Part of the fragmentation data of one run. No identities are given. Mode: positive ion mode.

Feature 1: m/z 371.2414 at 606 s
109.1042:95 111.0821:90 124.1344:96 145.0981:111 161.0405:163 163.0535:76 171.1152:130 175.0595:232 189.0703:115 199.1098:73 203.0946:182 203.1744:149 231.1214:90 267.1798:123 268.9781:133 271.1526:139 284.2473:101 325.2939:150 333.1750:98 333.2767:81 343.7192:114 351.2512:76 352.2642:111 355.0677:93 369.1596:125 369.2206:73 369.2772:307 371.2389:999

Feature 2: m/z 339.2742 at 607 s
88.8630:49 96.0910:78 107.0880:109 121.1015:81 131.0835:44 135.1136:124 137.1407:55 143.0881:63 149.1304:49 150.1322:68 151.1514:41 163.1447:54 169.1033:54 177.1587:116 187.1523:72 191.1770:72 193.1903:51 241.1975:61 276.2168:47 313.2047:78 319.2942:53 321.2792:44 321.3091:69 323.2714:57 331.2136:100 337.2586:105 337.3055:91 339.2719:999

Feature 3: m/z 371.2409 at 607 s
109.1010:120 121.0648:87 121.1086:84 149.0454:123 157.1029:82 175.0576:195 178.0135:82 179.0871:84 187.1487:86 189.0774:126 198.1403:80 199.0609:120 203.0890:111 229.1942:98 271.1574:111 322.2773:94 327.2231:84 351.2641:115 353.2510:91 353.2861:109 354.2744:108 355.0836:109 355.2601:181 356.0839:133 365.2437:86 369.2253:124 369.2784:377 371.2392:999

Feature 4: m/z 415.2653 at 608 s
101.0587:89 109.1010:135 145.1034:82 169.0993:80 192.1037:85 195.0673:231 207.2142:82 209.2288:96 269.1876:76 276.2400:80 355.2997:99 367.3004:116 371.2353:163 372.2384:80 373.2537:611 374.2560:277 375.2685:999 376.2669:257 377.2318:97 377.2615:163 391.2681:89 393.2811:159 394.2802:85 412.2903:159 412.3241:116 412.3914:199 413.2789:364 413.3980:244

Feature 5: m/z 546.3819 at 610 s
127.1642:236 133.0628:304 171.1293:248 180.0786:280 189.0541:448 190.0567:340 207.0669:464 225.0742:999 231.2064:292 243.0880:228 265.0664:260 287.1420:244 293.1721:232 297.1149:352 313.1566:248 377.1957:719 377.2606:228 393.8287:252 437.2165:587 489.3189:440 501.2271:248 507.2900:264 507.3493:316 509.2635:232 543.2463:344 543.4705:344 544.3691:428 546.3760:915

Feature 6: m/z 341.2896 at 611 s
60.0139:38 95.0867:52 109.1001:72 111.1145:34 123.1169:54 131.0828:41 135.1139:47 137.1338:46 143.0858:33 145.0984:49 149.1374:50 161.0953:34 163.1472:47 171.1161:49 175.1154:36 199.1452:32 209.1284:47 211.1494:44 215.1037:36 227.1796:44 229.1378:32 233.2245:53 253.1866:37 289.2883:61 321.2590:41 325.2874:49 339.2714:783 341.2877:999

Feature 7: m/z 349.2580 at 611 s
119.0862:139 133.0974:134 137.0417:120 137.1330:96 147.1153:126 149.0432:105 149.1307:206 163.1484:142 167.0820:117 171.1155:91 175.1489:94 179.1778:91 189.0729:104 189.1639:144 191.0827:96 196.2304:99 205.1982:120 233.1341:144 242.1934:97 243.2004:110 260.2496:97 275.2656:147 301.2905:300 313.2921:102 347.1797:107 347.2495:94 347.3134:399 349.2563:999

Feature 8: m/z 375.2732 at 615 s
121.1000:32 161.0433:53 161.1345:34 163.0615:37 173.1300:48 174.0423:32 175.0565:54 176.0612:52 177.0727:57 177.0965:33 189.0724:81 195.1145:34 200.0682:32 203.0871:42 215.0917:38 215.1806:43 217.1086:48 227.1747:35 231.1215:62 243.1194:37 243.2152:33 259.1541:38 333.2877:37 339.2717:52 355.2918:35 372.3704:42 373.2556:351 375.2709:999

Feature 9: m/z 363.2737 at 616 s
107.0859:35 113.0592:28 121.0988:31 133.1032:38 135.1159:51 144.0949:33 145.1024:40 149.0390:50 151.0596:36 161.1296:26 163.0553:50 175.0561:129 175.1445:26 177.1651:38 183.1236:37 189.0715:27 189.1641:32 190.0761:45 191.0886:34 203.1775:25 219.2138:37 301.1977:46 313.2860:67 315.3026:30 344.2985:39 360.3275:37 361.2539:354 363.2701:999

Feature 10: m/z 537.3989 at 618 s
123.1148:50 137.0931:48 175.1056:46 239.2352:76 249.1413:65 259.1565:51 265.2476:101 266.1895:65 433.2039:94 434.2447:46 435.2546:186 436.2617:68 447.2211:240 461.2345:100 491.3463:48 494.4901:49 496.3009:93 499.3100:44 503.4654:56 507.2752:134 508.2765:118 509.2862:55 518.9543:47 520.2599:67 523.2688:55 534.2897:58 535.2689:927 537.3940:999

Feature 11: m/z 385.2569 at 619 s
93.9354:63 107.0869:87 121.1043:91 145.1015:80 159.1147:71 161.0396:95 164.0699:67 173.1319:79 175.0553:115 189.0736:103 201.0715:78 213.1529:76 217.1060:68 229.1020:73 231.1228:95 271.1552:93 299.1903:79 325.3051:67 365.2766:125 365.3092:75 367.3100:65 369.3188:100 370.3335:64 371.2763:68 383.1705:171 383.2437:359 383.2948:255 385.2549:999

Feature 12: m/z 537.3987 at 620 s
109.1020:73 146.1185:36 149.1291:52 176.1490:37 221.1147:44 223.0601:58 265.2579:56 266.1150:45 389.3280:35 421.2264:38 433.2336:52 434.2437:58 435.2544:75 436.2545:48 447.2101:37 477.2541:41 497.2946:55 503.4787:63 506.2246:78 507.2770:87 534.2736:52 534.3438:48 534.3839:36 534.4252:62 535.1914:54 535.2692:619 535.4359:36 537.3938:999

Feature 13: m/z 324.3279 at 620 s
64.0803:77 95.0870:118 97.1017:81 101.0655:68 105.0704:71 109.1009:104 111.0775:68 111.1187:70 135.1164:197 139.1112:90 153.1260:129 163.1512:91 165.1634:69 167.1437:93 170.1564:69 171.1200:77 181.1586:100 191.1791:85 213.1799:75 247.2412:436 251.1229:74 265.2522:712 266.2542:95 283.2629:320 309.3393:95 322.2287:98 322.3116:106 324.3266:999

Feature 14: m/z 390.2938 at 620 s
149.0221:322 150.0494:157 151.1126:186 153.0797:201 161.0446:139 163.1440:272 167.0357:177 185.1337:239 187.1492:269 199.1496:331 202.1724:180 203.0897:420 215.1766:239 338.3000:166 339.3119:228 351.0777:189 351.2684:440 352.2625:236 355.2841:219 366.1149:171 370.2809:139 373.3016:219 375.2780:183 375.3233:245 387.2711:857 388.2770:872 388.3887:213 390.2900:999

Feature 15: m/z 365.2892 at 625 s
95.0828:45 107.0845:122 109.1011:115 119.0836:75 121.1037:91 133.1014:53 135.1159:92 137.1315:46 144.0931:43 147.1182:67 149.0425:55 149.1320:72 151.1507:51 157.1003:49 161.1311:87 163.0577:101 164.0590:50 175.1490:62 177.0742:53 177.1679:43 191.0869:46 191.1799:64 205.1911:63 219.2057:49 315.2981:96 346.1689:44 363.2716:737 365.2886:999

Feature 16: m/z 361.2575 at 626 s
95.0856:169 147.0237:277 147.1202:208 149.0391:259 151.0547:183 159.1184:180 161.0446:204 163.0583:498 170.1077:180 175.0608:187 176.0602:166 177.0708:176 178.1650:214 189.0746:159 201.1643:363 203.1834:270 205.1967:173 217.0995:218 217.2016:360 219.1223:187 231.1280:242 315.3015:190 341.3056:256 342.3037:235 343.3185:208 359.2271:169 359.2982:273 361.2566:999

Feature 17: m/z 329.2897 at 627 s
159.1174:80 327.2715:162 329.2865:999

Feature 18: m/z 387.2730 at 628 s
145.1021:92 147.1175:65 148.0332:63 157.1033:47 163.0622:158 171.1136:65 177.0760:50 183.1203:110 185.0993:53 187.1452:53 189.0762:94 191.0848:50 193.1010:55 203.0880:90 213.1640:87 215.0888:65 230.1072:53 275.1971:74 283.2426:46 285.1680:79 326.2768:61 347.2775:53 367.3009:57 369.2886:111 385.1760:54 385.2537:450 385.3048:189 387.2724:999

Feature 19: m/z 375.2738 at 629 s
105.0698:62 121.0990:101 131.0838:67 135.1165:64 145.1017:72 149.0409:68 149.1319:57 161.1350:101 163.0529:130 173.1333:62 175.0584:74 175.1437:60 177.0766:98 177.1632:55 189.0738:112 203.0904:197 211.1522:72 217.1020:62 219.2098:56 231.1210:69 231.2104:79 241.1924:67 243.2066:92 245.2277:73 271.2396:64 277.1608:72 373.2548:199 375.2695:999

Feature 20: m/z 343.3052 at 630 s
95.0827:69 105.0369:49 109.1010:70 145.0999:48 159.1175:105 163.0739:57 291.3022:109 341.1598:43 341.2157:52 341.2860:729 343.3027:999

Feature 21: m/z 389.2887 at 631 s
98.0682:85 107.0815:66 109.0998:107 121.1010:136 135.1163:104 149.0221:70 151.0587:71 165.1655:87 172.0672:72 175.1498:99 189.0682:100 191.0853:93 199.1523:76 203.0866:91 215.1765:115 217.1063:98 219.1090:76 229.1916:93 243.2141:90 253.1977:71 289.1965:55 343.2994:67 351.2789:102 370.3144:102 371.3000:91 387.2013:104 387.2692:955 389.2851:999

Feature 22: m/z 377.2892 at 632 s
95.0842:48 109.1005:45 122.1064:54 131.0864:63 137.1298:47 149.1324:53 151.0586:51 156.0990:44 161.1326:59 163.0573:48 163.1485:47 165.1618:44 175.0569:64 175.1431:48 177.1624:86 189.0709:80 191.0894:44 191.1790:45 193.0846:52 203.0913:86 203.1804:53 217.1031:45 219.2071:48 231.2152:69 327.3064:73 329.3155:51 375.2711:854 377.2860:999

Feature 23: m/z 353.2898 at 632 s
105.0716:38 109.1005:27 111.1186:23 121.1012:50 123.1147:46 135.1150:54 137.1406:25 139.0596:31 149.1319:92 150.1344:26 157.0990:24 163.1486:46 165.1711:35 169.1020:41 171.1197:28 175.1115:25 181.1144:26 185.1301:31 191.1803:28 225.1575:25 233.2240:42 240.2070:36 304.3051:53 305.3132:27 332.3197:28 351.2706:169 351.3344:33 353.2856:999

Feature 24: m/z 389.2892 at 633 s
84.0317:45 105.0675:45 146.1061:50 147.1212:42 149.0229:38 159.1147:74 167.0323:42 171.1134:38 173.1351:54 175.1463:67 176.0811:39 177.0722:42 187.1508:74 189.1602:60 193.2021:53 203.0904:61 203.1784:45 215.1442:67 245.1357:59 247.1490:63 337.2771:47 372.1017:50 386.2432:39 386.3789:43 386.7562:55 387.2022:44 387.2698:505 389.2871:999

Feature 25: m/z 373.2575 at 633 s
86.9999:364 111.1166:289 133.1010:264 147.0259:484 153.0350:251 161.0469:390 161.1230:364 163.0585:352 170.1087:377 173.1390:295 175.0607:295 177.0685:371 203.0858:358 219.1221:251 229.1012:277 249.1585:283 250.0774:383 259.1797:402 273.1620:421 287.1817:289 290.2077:327 315.2109:277 356.3027:258 357.2673:258 370.3075:616 370.8215:396 371.2998:415 373.2547:999

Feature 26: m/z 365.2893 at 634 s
95.0855:45 107.0841:55 109.1002:101 131.0894:53 133.1038:39 135.1164:129 137.1342:43 147.1161:39 148.1165:41 149.0213:40 149.0398:65 149.1321:68 159.1162:50 161.1292:64 163.0551:69 163.1513:42 165.1633:36 177.0764:35 177.1659:39 191.1782:89 205.1152:39 219.2106:48 246.2301:36 315.3060:60 363.1811:39 363.2705:321 363.3247:38 365.2878:999

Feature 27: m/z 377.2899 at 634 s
83.8949:36 107.0835:47 133.1051:55 135.1163:71 147.1164:51 151.1435:45 157.1008:40 162.0450:52 163.0572:51 165.1636:53 175.0573:107 177.0702:101 177.1636:78 189.0705:47 191.1776:40 192.0705:52 203.0858:88 204.0954:40 215.1587:37 217.1982:39 222.0777:37 232.1263:39 243.2123:45 287.1799:45 302.2028:37 359.3268:40 375.2697:629 377.2852:999

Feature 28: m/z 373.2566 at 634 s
109.1007:673 121.0964:394 148.0806:367 148.1178:408 149.0446:292 157.0991:394 163.0555:713 165.0749:387 165.1275:408 173.1360:394 175.0589:734 177.0700:659 181.0699:523 186.1373:299 189.0748:299 191.0576:387 217.1068:312 218.1108:319 231.1400:292 231.1740:333 233.0533:333 257.1399:679 261.1723:353 291.1898:408 355.3030:598 371.2949:469 371.3389:741 373.2540:999

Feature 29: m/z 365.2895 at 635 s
95.0862:51 109.1017:95 121.1013:59 123.1170:54 133.0677:46 135.1185:86 137.1320:74 143.0816:39 145.1005:39 147.1204:54 149.0428:56 149.1316:93 163.0559:58 163.1470:68 175.1118:36 175.1469:44 177.0738:48 189.0698:37 205.1956:54 219.2175:43 245.2238:34 247.2496:53 261.2601:48 293.2263:36 315.3079:54 345.3192:39 363.2687:290 365.2863:999

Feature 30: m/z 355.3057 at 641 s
95.0874:38 109.0995:66 111.1181:37 119.0848:50 121.1026:86 123.1174:73 135.1190:44 143.0860:48 143.1120:54 149.1342:82 151.1462:44 159.1163:47 185.1271:121 205.1889:38 206.2005:35 219.2123:34 233.2275:34 261.2535:38 296.7824:50 304.3118:39 305.3183:41 313.2959:46 321.2642:52 331.3056:85 332.3043:73 335.3351:55 353.2868:947 355.3027:999

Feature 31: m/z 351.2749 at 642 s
107.0865:835 111.1167:546 119.0830:515 121.1086:608 123.1195:927 135.1161:999 163.1466:464 167.0881:495 175.1129:556 177.1673:433 191.1787:690 223.1483:464 225.1636:422 233.2290:567 247.2424:947 278.2077:628 331.3003:773 348.3209:659 349.1798:536 349.2419:628 349.2683:587 349.2945:855 349.3263:659

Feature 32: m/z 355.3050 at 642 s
93.0757:63 95.0827:44 97.0999:43 107.0825:68 109.1023:48 132.0864:82 135.1168:96 137.1314:75 147.0934:57 149.1353:91 157.1056:62 166.0756:52 168.9792:51 175.1476:58 185.1368:52 191.1839:51 203.1453:45 214.0226:52 247.2405:54 303.3098:58 313.2922:68 327.2519:69 331.3042:87 346.3422:51 353.1659:52 353.1996:44 353.2866:951 355.3039:999

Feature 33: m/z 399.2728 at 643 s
119.0838:69 121.0976:64 147.1158:113 148.1179:74 149.0375:53 154.1355:59 159.1184:101 185.0903:64 189.0699:77 199.1494:74 201.1602:72 215.0947:74 229.1044:65 231.1307:76 245.1267:67 253.1866:54 279.1713:58 283.1533:85 354.2981:58 355.3042:94 381.3213:54 382.2599:59 383.2831:69 383.3253:104 397.2551:254 397.3192:209 397.3813:202 399.2693:999

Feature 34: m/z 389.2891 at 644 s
121.1026:98 123.1161:106 133.1020:140 135.1184:80 137.1309:90 149.0242:92 149.1339:71 151.0490:71 159.1172:75 161.1323:89 163.0572:129 175.0592:160 177.1610:64 189.0729:167 189.1637:80 191.1865:64 203.0848:146 215.0930:67 215.1733:79 217.1040:86 219.1200:69 225.1642:62 229.1931:98 231.2102:110 245.1347:66 255.2102:65 387.2702:465 389.2862:999

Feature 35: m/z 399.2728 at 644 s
121.1009:50 128.0560:59 133.0712:59 135.1208:77 173.1306:114 175.1470:99 177.0742:53 213.1746:53 215.1805:66 217.0991:93 226.1332:47 229.1057:62 239.1776:73 244.1269:61 245.1360:44 257.1352:57 283.1664:48 298.1772:47 299.1752:72 299.2357:46 353.2240:50 379.3031:73 383.2806:79 396.3264:106 397.2545:145 397.3229:225 397.3893:186 399.2698:999

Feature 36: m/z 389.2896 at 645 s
77.0144:36 133.0667:53 135.1145:54 136.0354:46 149.0416:67 149.1306:56 157.1013:63 161.0403:109 169.0958:40 173.1325:64 175.0585:134 175.1513:48 189.0728:39 195.1188:52 203.0886:83 243.2044:51 255.2146:66 259.1443:49 273.1693:58 337.2903:45 339.3039:57 341.3216:60 355.1738:41 370.2708:44 387.2719:347 387.3264:56 387.3727:37 389.2858:999

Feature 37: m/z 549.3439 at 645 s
115.9707:81 121.1044:89 147.1165:98 151.0763:58 179.0705:109 185.0803:193 225.0733:169 243.1120:65 251.0948:56 261.1277:55 263.1823:76 277.1607:83 278.2578:83 321.1248:63 377.1931:67 529.5365:61 546.3732:83 546.4610:88 546.5128:153 547.2656:98 547.3293:77 547.3829:124 547.4316:94 547.4918:106 547.5514:52 549.3419:999

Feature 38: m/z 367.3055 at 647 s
95.0865:52 107.0836:48 109.1012:107 111.1180:32 119.0869:32 121.1009:61 123.1175:48 135.1184:91 137.1302:48 147.0815:46 149.1320:42 151.1451:31 163.1485:52 177.1642:77 184.0772:43 185.1283:31 189.1615:57 191.1747:41 193.1946:37 219.1683:29 259.2452:51 313.2904:32 317.3158:32 351.2667:31 351.3085:30 365.1581:31 365.2869:531 367.3023:999

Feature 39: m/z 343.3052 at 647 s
189.1630:72 203.1536:49 259.2000:40 316.1659:59 327.2879:37 341.2908:498 343.3018:999

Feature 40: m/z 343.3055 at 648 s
95.0866:39 107.0854:34 109.1022:40 111.1179:34 123.1104:37 137.1337:42 248.0435:45 291.3100:46 324.3438:35 326.2897:36 341.2849:181 343.3044:999

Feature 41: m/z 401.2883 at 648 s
110.1033:52 135.1138:73 157.0966:41 159.0832:57 161.0443:42 163.0591:56 163.1488:55 175.0553:45 181.0633:41 187.1577:51 201.1657:41 203.0827:63 207.1225:52 215.0917:95 229.1085:45 231.1248:60 243.1218:42 314.1978:42 363.2763:71 381.2707:67 381.3153:76 383.2908:58 385.2986:72 398.3928:60 399.2690:562 399.3261:109 399.3773:49 401.2863:999

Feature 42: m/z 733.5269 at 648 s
180.0320:160 188.0592:82 198.0405:130 215.0657:66 247.2059:90 249.2156:69 265.2164:140 266.2215:74 272.2576:142 275.2017:104 343.2965:84 344.2245:66 362.2338:104 365.2906:120 367.3008:124 368.3076:113 369.3141:98 377.2889:124 379.3056:118 381.3264:74 391.3034:71 407.2577:68 408.2362:97 697.4960:71 715.5149:100 730.4518:98 731.4756:131 733.5196:999

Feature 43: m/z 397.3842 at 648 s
109.1024:244 118.0811:267 121.0691:364 133.1046:276 135.1161:378 144.0914:309 151.1173:281 163.1482:447 167.0869:290 169.0966:244 179.1775:295 199.1549:331 203.1800:258 211.1634:295 237.1655:239 245.1312:391 261.2688:267 269.1995:299 269.2285:345 283.1487:424 355.2989:285 363.3228:262 376.3722:267 381.3220:276 382.2746:396 395.3000:313 395.3435:543 397.3801:999

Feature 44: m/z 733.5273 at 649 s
134.0462:182 180.0274:185 188.0533:119 197.0531:84 198.0398:151 215.0671:74 238.2134:86 249.2225:111 265.2132:87 272.2590:249 274.2155:80 275.1999:113 282.2409:167 310.2390:73 355.3008:128 362.2334:341 365.2870:71 367.3008:131 377.2850:121 379.3008:151 389.2884:72 425.2650:93 443.2734:104 444.2759:73 461.2879:92 715.5068:121 717.5199:77 733.5181:999

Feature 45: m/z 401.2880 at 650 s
105.0722:67 121.0996:103 125.0644:59 133.1031:63 141.0672:66 145.1029:49 151.1495:98 161.0406:74 175.0551:81 175.0876:51 176.0588:52 189.0717:86 196.0904:101 200.8083:66 201.1595:51 217.1017:76 227.0835:57 229.1947:60 257.1283:80 301.1212:70 306.3341:61 327.3341:61 356.3108:53 357.3217:70 385.3410:88 398.3813:74 399.2682:660 401.2848:999

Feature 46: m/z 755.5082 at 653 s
235.8011:87 353.2834:100 365.2808:260 366.2953:110 367.3103:100 376.2794:99 377.2850:257 378.2941:138 379.3024:206 381.1912:126 387.2710:111 389.2824:305 390.2924:158 391.2976:358 392.3049:152 393.3224:148 399.2708:137 401.2952:171 402.2876:133 403.2997:123 413.2963:87 494.4961:227 595.4773:103 623.4725:100 640.4752:155 641.4810:97 752.5286:97 755.4999:999

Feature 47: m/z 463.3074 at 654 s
77.9736:59 95.0895:56 135.1207:82 175.0538:54 182.0587:66 183.1068:53 247.2482:48 275.1178:55 303.1300:69 351.7146:55 365.2894:77 366.2943:68 367.2980:130 421.2532:143 423.2675:219 424.2654:57 425.2808:219 443.2746:85 443.9196:56 447.3203:73 447.3581:53 460.3300:47 460.3971:65 461.2173:49 461.3080:141 461.3420:103 461.3911:105 463.3020:999

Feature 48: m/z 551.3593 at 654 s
121.0674:64 149.1337:67 167.0714:187 179.0663:60 185.0796:146 207.0635:88 208.0754:55 210.0858:70 211.1106:61 225.0765:166 247.0836:62 253.1201:61 326.1050:76 327.1823:57 377.1890:126 379.2110:103 403.2495:82 437.2082:78 532.2979:63 533.2956:74 533.3959:60 535.3844:57 548.3009:78 548.3973:67 549.3405:775 549.4735:120 549.5229:134 551.3533:999

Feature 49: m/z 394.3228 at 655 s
95.0835:118 109.1013:205 121.1049:132 123.1179:113 135.1171:313 143.0752:125 145.1029:134 147.1150:148 155.0865:214 159.1121:136 163.1513:249 169.0463:235 177.1692:111 183.1208:125 213.1636:108 225.1196:153 229.1904:179 231.2174:129 264.3331:136 343.3505:139 344.3720:134 351.2732:122 361.3171:120 374.3415:153 377.3157:167 391.3030:623 392.3049:999 394.3227:985

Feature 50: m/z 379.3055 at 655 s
105.0688:60 107.0855:82 109.1010:109 119.0869:48 121.0988:82 123.1163:99 131.0888:62 133.1003:76 135.1182:48 137.1357:64 145.1007:66 149.1321:64 151.0574:49 161.1319:75 162.0533:51 163.0548:72 163.1488:89 175.1494:53 177.1627:58 189.1615:70 219.2120:76 231.2080:51 261.1615:45 273.2567:45 327.3043:63 329.3201:80 377.2863:638 379.3019:999

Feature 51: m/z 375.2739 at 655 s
108.0902:379 117.0720:653 119.0910:967 131.0842:427 137.1339:540 149.0394:604 151.0551:419 159.1233:451 161.0389:878 162.0469:435 163.1516:781 165.1725:419 166.0886:508 169.1048:467 175.0533:781 175.1394:483 177.0754:999 189.0744:701 189.1658:645 191.1801:387 205.1084:572 229.1940:459 271.2398:395 275.1809:483 355.3029:483 359.2728:612 372.3311:500 373.3193:492

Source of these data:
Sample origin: Cyanobacteria
Mass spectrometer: maXis
Preparation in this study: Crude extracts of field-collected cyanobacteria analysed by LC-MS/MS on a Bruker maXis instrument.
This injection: material: field-collected marine cyanobacteria crude extract; method: maXis LC-MS/MS
Dataset: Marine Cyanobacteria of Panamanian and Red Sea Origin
